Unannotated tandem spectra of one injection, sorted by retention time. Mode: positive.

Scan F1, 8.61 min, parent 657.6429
{657.651, 999}
{592.381, 139}
{440.382, 82}
{622.431, 53}
{639.620, 18}
{309.049, 13}

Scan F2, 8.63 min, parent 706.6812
{706.678, 999}
{59.065, 151}
{339.288, 55}
{385.346, 54}
{630.616, 37}
{684.627, 36}
{333.280, 30}
{262.251, 27}
{689.574, 24}
{671.553, 23}
{704.471, 22}
{671.589, 13}
{646.606, 13}
{689.545, 12}

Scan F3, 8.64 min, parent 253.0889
{195.036, 999}
{116.969, 726}
{59.065, 440}
{253.091, 93}
{134.980, 65}
{152.989, 33}
{114.953, 27}
{88.940, 23}

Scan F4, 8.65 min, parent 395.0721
{201.045, 999}
{395.072, 640}
{219.054, 176}
{293.004, 109}
{232.984, 81}
{158.999, 67}
{140.987, 63}
{98.938, 35}
{116.969, 23}
{98.951, 21}

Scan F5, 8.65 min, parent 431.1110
{237.083, 999}
{195.036, 592}
{116.969, 187}
{431.114, 75}
{134.980, 39}

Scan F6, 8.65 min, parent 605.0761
{217.018, 999}
{411.046, 800}
{587.064, 112}

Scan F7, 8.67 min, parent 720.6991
{720.694, 999}
{579.525, 197}
{59.064, 135}
{579.550, 61}
{644.654, 58}
{184.072, 14}

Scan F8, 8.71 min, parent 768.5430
{310.309, 999}
{184.074, 757}
{627.532, 672}
{361.274, 452}
{308.294, 249}
{495.402, 205}
{309.294, 202}
{579.529, 111}
{361.297, 109}
{732.545, 93}
{363.271, 88}
{750.547, 84}
{708.510, 61}
{683.584, 60}

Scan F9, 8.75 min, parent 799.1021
{411.046, 999}
{217.018, 570}
{605.073, 368}
{587.055, 196}
{799.099, 160}
{781.078, 76}
{393.036, 32}

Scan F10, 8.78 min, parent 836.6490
{836.652, 999}
{642.617, 222}
{361.274, 117}
{476.385, 96}
{777.594, 47}
{695.635, 41}
{217.019, 37}
{184.073, 28}
{653.606, 17}
{818.640, 8}
{378.409, 8}
{793.614, 7}
{776.606, 6}
{833.967, 6}

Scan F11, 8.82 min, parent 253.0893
{195.036, 999}
{116.969, 768}
{59.065, 442}
{253.088, 88}
{134.979, 70}
{114.953, 27}
{152.989, 27}
{88.939, 26}

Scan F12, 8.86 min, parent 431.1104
{237.083, 999}
{195.036, 647}
{116.969, 191}
{431.113, 75}
{134.980, 29}

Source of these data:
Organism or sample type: Homo sapiens
Material: plasma
Method: QTOF positive mode
Data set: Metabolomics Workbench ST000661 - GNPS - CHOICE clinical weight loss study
